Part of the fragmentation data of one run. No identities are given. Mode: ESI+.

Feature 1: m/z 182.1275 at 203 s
182.125|0.67;
136.074|0.33;
123.042|0.33;
119.049|0.67;
99.975|0.33;
91.058|0.67;
91.050|0.33;
84.083|1.00

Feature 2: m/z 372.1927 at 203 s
372.194|1.00;
269.171|0.50;
252.147|0.50;
224.146|0.50;
194.143|0.50;
133.096|0.50;
129.057|0.50;
106.066|0.50;
100.075|0.50;
83.083|0.50

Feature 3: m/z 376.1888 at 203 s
263.156|0.50;
263.133|0.50;
229.161|1.00;
120.077|0.50;
104.048|0.50;
86.095|1.00;
70.064|1.00

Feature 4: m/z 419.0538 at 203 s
338.036|0.50;
240.091|0.50;
181.036|1.00;
179.047|0.50;
179.028|0.50;
177.048|1.00;
149.023|0.50

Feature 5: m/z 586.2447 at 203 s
326.127|0.50;
308.114|0.50;
261.133|1.00

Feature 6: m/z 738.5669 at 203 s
418.537|1.00

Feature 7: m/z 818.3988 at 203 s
711.565|1.00;
702.456|1.00;
700.435|1.00

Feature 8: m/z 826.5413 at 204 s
826.550|1.00;
739.459|0.33;
641.567|0.33;
549.499|0.33;
549.466|0.33

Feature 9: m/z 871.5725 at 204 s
576.576|0.25;
553.059|0.25;
552.102|0.25;
552.065|1.00;
552.029|0.25;
551.537|0.25;
551.045|0.50;
524.560|0.25

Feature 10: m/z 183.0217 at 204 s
153.988|0.50;
111.977|0.50;
105.033|0.50;
98.981|1.00;
77.035|1.00

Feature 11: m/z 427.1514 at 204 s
335.108|1.00;
250.109|0.67;
220.031|0.33;
217.052|0.33;
202.032|0.33;
185.078|0.33;
160.047|1.00;
160.031|0.67;
132.068|1.00

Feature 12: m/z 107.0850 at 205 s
77.038|1.00

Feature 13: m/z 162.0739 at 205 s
107.057|1.00;
84.040|1.00;
80.044|1.00

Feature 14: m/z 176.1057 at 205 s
91.055|0.50;
73.026|0.50;
70.066|1.00

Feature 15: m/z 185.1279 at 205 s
141.104|1.00;
123.116|0.50;
112.077|1.00;
110.083|1.00;
98.977|0.50;
97.077|1.00;
87.098|1.00;
84.078|0.50;
70.062|1.00;
55.050|0.50;
43.016|0.50;
41.037|0.50

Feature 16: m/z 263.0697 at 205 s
203.034|0.33;
174.025|0.33;
160.036|0.33;
157.043|0.33;
144.002|0.33;
136.077|0.67;
132.039|0.33;
130.065|0.33;
129.056|0.33;
128.066|0.33;
128.020|0.33;
116.014|0.67;
102.050|0.33;
100.021|1.00;
99.058|0.33;
88.019|0.33;
85.999|0.33;
56.054|0.33

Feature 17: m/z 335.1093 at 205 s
262.087|0.33;
220.035|0.33;
217.062|0.67;
171.059|0.33;
162.078|0.33;
146.056|0.67;
144.068|1.00;
130.064|0.33;
116.070|0.33;
104.058|1.00;
102.053|1.00;
84.044|0.33;
61.008|0.33;
56.047|0.33

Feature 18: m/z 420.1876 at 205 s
287.063|0.50;
287.028|0.50;
285.031|0.50;
234.041|0.50;
221.095|0.50;
200.109|0.50;
183.065|0.50;
181.044|0.50;
181.023|0.50;
179.036|1.00;
104.047|0.50;
90.057|0.50;
88.064|0.50;
73.035|0.50;
73.028|0.50;
71.033|0.50

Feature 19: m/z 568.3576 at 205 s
274.795|0.33;
184.072|1.00;
184.061|0.67;
96.915|0.33

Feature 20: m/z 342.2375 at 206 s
229.155|1.00;
181.036|0.33;
90.055|0.33;
86.097|0.67;
73.031|0.67;
71.041|0.33;
71.036|0.67;
70.059|0.33

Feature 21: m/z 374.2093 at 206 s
276.141|0.25;
271.197|0.50;
254.157|0.50;
253.136|0.25;
196.167|1.00;
138.045|0.25;
115.042|0.25;
86.089|0.25

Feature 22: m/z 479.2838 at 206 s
277.156|0.50;
249.161|0.50;
249.148|1.00;
203.128|0.50;
136.075|0.50

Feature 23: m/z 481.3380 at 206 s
184.074|1.00;
86.095|0.11

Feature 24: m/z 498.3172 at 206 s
338.044|0.50;
249.130|0.50;
184.063|0.50;
104.098|0.50;
98.917|0.50;
96.924|1.00

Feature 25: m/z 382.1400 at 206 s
336.094|0.25;
309.148|0.25;
309.131|1.00;
263.105|0.25;
137.039|0.50

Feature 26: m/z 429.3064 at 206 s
411.125|0.50;
185.134|1.00;
86.096|0.50

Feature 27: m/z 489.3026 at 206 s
279.162|1.00

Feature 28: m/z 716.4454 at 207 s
716.435|0.25;
575.419|0.25;
503.288|0.50;
448.059|0.25;
397.058|0.25;
395.069|0.25;
395.053|0.50;
395.030|0.50;
394.053|0.75;
392.061|0.25;
342.055|1.00;
342.037|0.25;
341.045|0.50;
340.060|0.25;
340.047|0.50;
338.067|0.25;
338.036|0.50;
184.074|0.25

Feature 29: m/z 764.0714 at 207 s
579.569|0.50;
579.519|1.00;
578.501|0.50;
577.535|0.50;
577.508|0.50

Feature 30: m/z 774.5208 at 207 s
699.502|0.33;
699.483|0.33;
589.555|1.00;
589.527|1.00;
589.500|0.67;
542.555|0.33;
540.563|0.33;
184.086|0.67;
184.068|0.67;
112.896|0.33

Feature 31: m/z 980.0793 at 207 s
714.079|0.40;
714.052|1.00;
713.095|0.40;
713.043|0.60;
712.097|0.60;
712.060|0.80;
685.546|0.40;
677.742|0.40;
677.055|0.60;
659.047|0.60;
632.580|0.20;
608.030|0.20;
607.050|0.20;
606.084|0.20;
606.049|0.20;
605.091|0.20;
579.542|0.20;
71.034|0.20

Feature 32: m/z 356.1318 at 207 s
250.067|1.00;
194.079|1.00;
148.077|1.00;
132.102|1.00;
123.042|1.00

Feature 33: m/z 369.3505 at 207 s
121.100|1.00

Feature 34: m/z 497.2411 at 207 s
451.131|0.50;
249.132|0.50;
231.106|0.50;
221.124|0.50;
179.032|0.50;
177.052|0.50;
177.043|1.00;
104.056|0.50

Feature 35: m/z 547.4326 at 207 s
547.492|0.50;
547.443|1.00;
547.423|0.50

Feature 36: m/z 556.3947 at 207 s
501.065|1.00;
450.039|1.00;
448.047|1.00;
342.037|0.50;
340.039|0.50;
338.060|1.00;
338.049|1.00;
289.034|1.00;
232.036|0.50;
181.035|1.00;
179.045|1.00;
179.027|0.50;
177.033|0.50;
133.079|0.50;
105.093|0.50;
104.106|1.00;
89.057|0.50;
71.037|1.00

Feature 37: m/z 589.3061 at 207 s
159.092|1.00;
83.089|0.50

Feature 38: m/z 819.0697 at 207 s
712.064|0.33;
711.059|0.67;
525.542|0.33;
501.039|0.33;
499.097|0.33;
499.069|0.33;
499.038|1.00;
497.059|0.67;
448.068|0.33;
446.065|1.00;
444.032|0.33

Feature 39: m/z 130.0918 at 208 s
128.049|0.08;
103.056|0.40;
102.043|0.02;
84.082|0.02;
77.039|0.65;
76.026|0.02;
71.055|0.04;
70.067|1.00;
68.049|0.02;
60.056|0.02;
57.038|0.02;
51.022|0.06;
43.057|0.08;
43.029|0.04;
43.017|0.02;
41.043|0.02;
41.039|0.04

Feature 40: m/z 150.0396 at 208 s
77.036|1.00;
70.066|1.00;
59.989|1.00

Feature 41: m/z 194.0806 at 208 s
91.052|1.00;
76.036|0.08;
65.036|0.03

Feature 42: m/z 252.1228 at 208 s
235.152|0.33;
206.123|0.33;
193.009|0.33;
188.109|0.33;
165.040|0.33;
145.081|0.33;
135.064|1.00;
135.053|0.33;
123.042|0.67;
123.033|0.33;
107.041|0.33;
91.054|0.33;
88.072|0.33

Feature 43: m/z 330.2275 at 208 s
169.120|1.00;
137.077|1.00;
120.075|1.00;
99.078|1.00

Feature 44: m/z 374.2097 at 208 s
374.206|0.25;
271.204|0.25;
271.190|0.75;
254.166|0.50;
254.148|0.50;
237.137|0.50;
226.170|0.25;
196.175|0.50;
196.163|1.00;
191.074|0.25;
179.139|0.25;
137.044|0.50;
102.047|0.25;
86.097|0.50

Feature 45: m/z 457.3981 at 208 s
457.403|1.00;
398.344|0.40;
398.316|0.20;
380.293|0.20;
116.061|0.20

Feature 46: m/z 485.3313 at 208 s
218.117|0.67;
201.078|0.33;
184.072|0.33;
147.070|1.00;
130.049|0.33;
101.064|0.33

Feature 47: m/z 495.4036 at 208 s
495.400|1.00;
259.105|0.50;
177.037|1.00;
137.049|0.50;
111.069|0.50

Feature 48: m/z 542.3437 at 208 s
184.078|1.00

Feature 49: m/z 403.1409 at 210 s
385.158|1.00;
385.125|0.67;
243.085|0.67

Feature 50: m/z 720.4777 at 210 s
448.044|0.50;
342.047|0.50;
341.029|0.50;
184.068|1.00

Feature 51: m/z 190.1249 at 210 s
148.110|0.03;
130.102|1.00;
120.062|0.03;
118.058|0.03;
113.031|0.03;
91.055|0.03;
86.093|0.87;
86.044|0.03;
85.042|0.03;
72.083|0.09;
71.074|0.06;
60.080|0.03;
59.071|0.03;
58.062|0.06;
45.036|0.03

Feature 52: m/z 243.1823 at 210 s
104.107|1.00;
60.080|0.04

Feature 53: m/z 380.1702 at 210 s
380.175|1.00;
321.084|0.02;
291.078|0.02;
277.088|0.04;
277.063|0.04;
230.124|0.09;
230.105|0.02;
179.057|0.02;
167.050|0.02;
158.098|0.02;
151.061|0.04;
120.079|0.02;
116.086|0.02;
104.112|0.07;
97.030|0.02;
60.082|0.02

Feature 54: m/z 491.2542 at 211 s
318.192|0.07;
300.193|0.12;
287.152|0.26;
205.124|0.63;
201.120|0.38;
187.105|0.05;
174.055|0.15;
173.127|0.10;
159.115|0.07;
155.121|0.05;
146.063|0.07;
146.053|0.05;
118.084|0.07;
118.076|0.05;
104.050|0.05;
86.095|1.00;
72.082|0.05;
60.045|0.05

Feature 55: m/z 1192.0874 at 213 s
925.062|0.27;
874.070|0.35;
873.061|0.27;
872.106|0.58;
872.060|1.00;
871.094|0.27;
870.111|0.18;
870.078|0.44;
870.024|0.18;
868.064|0.18;
821.093|0.18;
821.061|0.18;
821.037|0.18;
821.016|0.18;
819.109|0.18;
819.065|0.27;
817.083|0.18;
817.031|0.18

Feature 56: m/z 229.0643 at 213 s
170.066|0.50;
153.992|0.50;
138.041|0.50;
126.030|0.50;
93.050|1.00;
88.019|0.50;
80.050|0.50;
68.050|0.50;
61.007|0.50

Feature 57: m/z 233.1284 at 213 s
233.131|0.20;
188.036|0.20;
187.126|1.00;
173.129|0.60;
170.084|0.20;
162.084|0.60;
161.092|0.40;
161.073|0.40;
160.109|0.20;
147.057|0.20;
134.093|0.40;
130.060|0.40;
103.060|0.20

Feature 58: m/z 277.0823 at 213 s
170.020|0.50;
142.031|0.50;
142.021|0.50;
125.003|0.50;
116.014|1.00;
97.013|0.50;
80.047|0.50

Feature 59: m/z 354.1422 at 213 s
281.121|0.50;
281.100|0.50;
275.117|0.50;
207.091|0.50;
174.071|1.00;
163.085|1.00;
159.103|0.50;
152.071|1.00;
150.047|0.50;
130.064|0.50

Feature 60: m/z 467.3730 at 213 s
467.371|1.00;
155.112|0.25;
155.101|0.25;
81.067|0.25;
67.055|0.25

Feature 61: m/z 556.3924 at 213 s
556.396|0.93;
538.412|0.09;
503.054|0.09;
345.032|0.05;
344.020|0.05;
342.050|0.05;
342.042|0.09;
340.049|0.09;
322.735|0.05;
287.052|0.05;
287.035|0.05;
230.047|0.05;
184.072|0.05;
179.034|0.09;
177.043|0.05;
112.888|0.05;
104.106|1.00;
60.081|0.05

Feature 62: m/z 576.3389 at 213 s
576.347|1.00;
558.353|0.25;
558.303|0.25;
538.390|0.25;
463.267|0.50;
445.244|0.25;
445.223|0.25;
427.227|0.50;
417.262|0.25;
399.225|0.25;
332.154|0.50;
245.140|0.50;
245.123|0.75;
217.132|0.50

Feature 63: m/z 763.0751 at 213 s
578.528|0.67;
578.501|0.67;
577.528|1.00;
577.491|0.33

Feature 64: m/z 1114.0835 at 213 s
1088.056|1.00;
998.187|1.00;
873.567|1.00;
793.600|1.00;
793.568|1.00

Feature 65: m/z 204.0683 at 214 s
132.041|0.33;
96.043|0.33;
86.096|0.33;
84.043|1.00;
70.065|0.33;
61.009|0.67;
56.046|0.33

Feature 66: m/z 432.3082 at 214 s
321.242|1.00

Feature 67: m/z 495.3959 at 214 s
177.054|0.50;
177.041|1.00;
127.071|0.50

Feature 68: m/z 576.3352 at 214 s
558.287|0.50;
445.247|1.00;
340.703|0.50;
332.161|0.50;
245.127|0.50;
201.126|0.50;
201.108|0.50

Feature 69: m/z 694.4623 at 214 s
400.659|0.20;
227.116|0.20;
184.070|1.00

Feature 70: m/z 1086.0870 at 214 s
800.761|1.00;
800.081|1.00;
694.475|1.00

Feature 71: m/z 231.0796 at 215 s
137.041|0.50;
128.046|0.50;
116.017|0.50;
94.062|1.00;
86.006|1.00;
58.993|0.50

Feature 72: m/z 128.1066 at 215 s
44.049|1.00;
43.017|1.00

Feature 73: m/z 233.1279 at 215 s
233.127|0.50;
187.118|1.00;
170.091|0.25;
162.089|1.00;
161.089|0.75;
160.108|0.25;
134.088|0.25;
130.062|0.25;
113.029|0.25

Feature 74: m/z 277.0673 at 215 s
277.071|0.50;
174.065|0.50;
142.039|0.50;
142.025|1.00;
131.014|0.50;
114.034|0.50;
97.007|1.00;
84.047|0.50

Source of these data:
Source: Homo sapiens
Mass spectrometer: ABI Sciex 6600 TripleTOF
Strain: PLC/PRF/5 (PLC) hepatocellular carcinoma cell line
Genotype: wild type
Material: Cultured cells
This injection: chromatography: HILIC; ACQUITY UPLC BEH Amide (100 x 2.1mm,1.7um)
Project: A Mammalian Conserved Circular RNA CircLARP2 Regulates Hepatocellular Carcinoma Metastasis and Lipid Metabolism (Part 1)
